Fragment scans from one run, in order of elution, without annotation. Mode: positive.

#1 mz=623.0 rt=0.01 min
peaks:
- [623.0, 10000]
- [540.0, 7801]
- [478.0, 2952]
- [558.0, 2632]
- [476.0, 1687]
- [394.0, 1598]
- [456.0, 1489]
- [414.0, 1188]
- [416.0, 1062]
- [541.0, 814]

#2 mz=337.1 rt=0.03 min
peaks:
- [197.9, 10000]
- [216.0, 8018]
- [179.9, 5054]
- [101.9, 3657]
- [98.9, 2844]
- [293.0, 2262]
- [119.9, 2006]
- [116.9, 1874]
- [337.1, 1554]
- [256.9, 1187]

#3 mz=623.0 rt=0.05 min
peaks:
- [623.0, 10000]
- [540.0, 7831]
- [478.0, 3142]
- [558.0, 2811]
- [476.0, 1623]
- [456.0, 1401]
- [414.0, 1330]
- [394.0, 1294]
- [416.0, 1068]
- [541.0, 957]

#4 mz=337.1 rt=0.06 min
peaks:
- [197.9, 10000]
- [216.0, 8506]
- [101.9, 5747]
- [179.9, 4556]
- [337.1, 3735]
- [98.9, 3025]
- [293.0, 2006]
- [119.9, 1819]
- [275.0, 1323]
- [116.9, 1151]

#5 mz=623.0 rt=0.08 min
peaks:
- [623.0, 10000]
- [540.0, 7749]
- [478.0, 3089]
- [558.0, 2796]
- [476.0, 1838]
- [394.0, 1296]
- [456.0, 1239]
- [541.0, 1022]
- [414.0, 1008]
- [416.0, 997]

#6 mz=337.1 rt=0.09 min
peaks:
- [197.9, 10000]
- [216.0, 8267]
- [179.9, 6597]
- [101.9, 2832]
- [293.0, 2491]
- [337.1, 2223]
- [98.9, 2092]
- [137.9, 1443]
- [116.9, 1095]
- [156.0, 951]

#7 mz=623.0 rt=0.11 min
peaks:
- [623.0, 10000]
- [540.0, 8055]
- [478.0, 3319]
- [558.0, 3184]
- [476.0, 1995]
- [394.0, 1814]
- [456.0, 1726]
- [414.0, 1289]
- [331.9, 1004]
- [541.0, 985]

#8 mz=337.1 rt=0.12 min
peaks:
- [197.9, 10000]
- [216.0, 8677]
- [179.9, 4717]
- [101.9, 4216]
- [293.0, 3311]
- [337.1, 2430]
- [137.9, 1680]
- [98.9, 1494]
- [119.9, 1337]
- [275.0, 1309]

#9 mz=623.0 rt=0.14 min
peaks:
- [623.0, 10000]
- [540.0, 7359]
- [478.0, 2958]
- [558.0, 2750]
- [476.0, 1791]
- [394.0, 1441]
- [456.0, 1184]
- [414.0, 1087]
- [416.0, 1074]
- [541.0, 995]

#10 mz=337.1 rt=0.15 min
peaks:
- [216.0, 10000]
- [197.9, 8345]
- [179.9, 5488]
- [101.9, 2729]
- [337.1, 2314]
- [293.0, 1777]
- [116.9, 1764]
- [98.9, 1704]
- [119.9, 1691]
- [135.0, 1677]

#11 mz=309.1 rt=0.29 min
peaks:
- [84.0, 10000]
- [248.9, 8662]
- [129.1, 8105]
- [170.9, 7358]
- [188.9, 6968]
- [152.9, 6143]
- [230.9, 5908]
- [130.0, 4673]
- [136.0, 4182]
- [225.1, 4072]

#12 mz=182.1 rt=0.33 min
peaks:
- [91.0, 10000]
- [136.0, 6592]
- [119.0, 5806]
- [123.0, 5278]
- [95.0, 4390]
- [134.9, 3057]
- [107.0, 2137]
- [124.0, 2031]
- [152.9, 1641]
- [116.9, 804]

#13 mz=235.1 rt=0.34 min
peaks:
- [110.0, 10000]
- [235.1, 4568]
- [98.9, 2351]
- [116.9, 1212]
- [150.9, 1207]
- [162.1, 1065]
- [146.0, 958]
- [217.1, 840]
- [84.0, 793]
- [86.0, 740]

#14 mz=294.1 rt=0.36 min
peaks:
- [230.1, 10000]
- [258.1, 4895]
- [212.1, 4004]
- [161.0, 2952]
- [276.1, 2881]
- [231.1, 1586]
- [143.0, 1353]
- [128.1, 1302]
- [86.0, 1140]
- [87.0, 1069]

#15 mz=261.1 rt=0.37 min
peaks:
- [201.0, 10000]
- [98.9, 6694]
- [86.0, 6523]
- [84.0, 5220]
- [186.0, 4844]
- [183.0, 4778]
- [136.0, 4414]
- [168.0, 2856]
- [157.0, 2854]
- [123.0, 2361]

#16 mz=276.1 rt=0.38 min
peaks:
- [98.9, 10000]
- [116.9, 6196]
- [135.0, 3958]
- [129.1, 3118]
- [150.9, 3005]
- [230.1, 2920]
- [84.0, 2773]
- [132.9, 2483]
- [70.0, 2266]
- [86.0, 2107]

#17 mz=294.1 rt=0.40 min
peaks:
- [230.1, 10000]
- [258.1, 3157]
- [212.1, 2478]
- [276.1, 2249]
- [161.0, 1823]
- [128.1, 1702]
- [98.9, 1349]
- [84.0, 1213]
- [112.0, 1046]
- [98.1, 969]

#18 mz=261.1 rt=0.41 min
peaks:
- [201.0, 10000]
- [98.9, 7349]
- [186.0, 5894]
- [183.0, 5366]
- [116.9, 3967]
- [157.0, 2817]
- [84.0, 2461]
- [168.0, 2334]
- [135.0, 2124]
- [86.0, 1519]

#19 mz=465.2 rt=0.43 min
peaks:
- [127.0, 10000]
- [245.1, 6562]
- [175.1, 5469]
- [134.0, 2605]
- [217.1, 1786]
- [187.1, 1559]
- [263.1, 1508]
- [227.0, 1482]
- [102.0, 1395]
- [189.1, 1332]

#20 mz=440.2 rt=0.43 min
peaks:
- [440.2, 10000]
- [255.1, 3464]
- [175.1, 1098]
- [158.1, 1041]
- [70.0, 942]
- [112.0, 740]
- [256.1, 636]
- [312.2, 621]
- [140.0, 528]
- [423.2, 465]

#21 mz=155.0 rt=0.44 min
peaks:
- [79.0, 10000]
- [90.9, 2357]
- [72.9, 1224]
- [63.9, 1212]
- [95.0, 1121]
- [150.9, 934]
- [100.9, 778]
- [70.0, 673]
- [132.9, 545]
- [155.0, 517]

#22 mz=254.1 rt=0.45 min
peaks:
- [195.1, 10000]
- [167.1, 2839]
- [125.0, 2064]
- [98.9, 1242]
- [196.1, 1168]
- [98.0, 1069]
- [254.1, 874]
- [194.1, 582]
- [116.9, 578]
- [150.9, 497]

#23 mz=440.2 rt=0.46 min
peaks:
- [440.2, 10000]
- [255.1, 3586]
- [158.1, 1157]
- [70.0, 1085]
- [175.1, 782]
- [140.0, 747]
- [312.2, 699]
- [155.0, 697]
- [423.2, 623]
- [214.1, 510]

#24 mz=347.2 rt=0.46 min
peaks:
- [86.0, 10000]
- [217.1, 8979]
- [210.9, 7705]
- [192.9, 5742]
- [216.1, 4207]
- [200.0, 4143]
- [130.0, 3601]
- [234.1, 3142]
- [183.1, 3103]
- [129.1, 3035]

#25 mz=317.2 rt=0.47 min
peaks:
- [195.0, 10000]
- [149.0, 8882]
- [177.0, 7954]
- [98.9, 7837]
- [130.0, 4514]
- [143.1, 4165]
- [116.9, 3857]
- [86.0, 3584]
- [213.0, 3584]
- [105.0, 3184]

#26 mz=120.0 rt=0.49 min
peaks:
- [103.0, 10000]
- [91.0, 6528]
- [105.0, 3384]
- [104.0, 1732]
- [77.0, 1536]
- [95.0, 1456]
- [118.0, 1377]
- [93.0, 956]
- [92.0, 913]
- [102.0, 761]

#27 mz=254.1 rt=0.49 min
peaks:
- [195.1, 10000]
- [98.9, 2971]
- [167.1, 2878]
- [125.0, 1970]
- [116.9, 1909]
- [98.0, 1273]
- [135.0, 1227]
- [150.9, 1188]
- [254.1, 919]
- [132.9, 857]

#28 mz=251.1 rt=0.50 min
peaks:
- [195.1, 10000]
- [110.0, 5063]
- [167.1, 2272]
- [125.0, 2009]
- [150.9, 2002]
- [132.9, 1689]
- [178.1, 1538]
- [148.9, 1493]
- [251.1, 1251]
- [210.9, 1241]

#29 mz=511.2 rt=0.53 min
peaks:
- [127.0, 10000]
- [155.0, 8608]
- [187.1, 6304]
- [357.2, 4817]
- [511.2, 3313]
- [454.2, 3162]
- [325.1, 3069]
- [244.1, 1775]
- [268.1, 1749]
- [70.0, 1722]

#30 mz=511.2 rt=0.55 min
peaks:
- [127.0, 10000]
- [155.0, 9854]
- [187.1, 4961]
- [357.2, 4175]
- [511.2, 3625]
- [268.1, 2961]
- [454.2, 2151]
- [325.1, 2057]
- [70.0, 1698]
- [244.1, 1542]

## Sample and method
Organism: Akkermansia muciniphila
Instrument: impact HD
Strain: ATCC BAA-835
Medium: diluted BHI
Treatment: chemical mixture
Time: 48 h
Setting: anaerobic
Extract: 50% methanol-water
Data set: Human Gut Bacteria Pilot Biotransformation
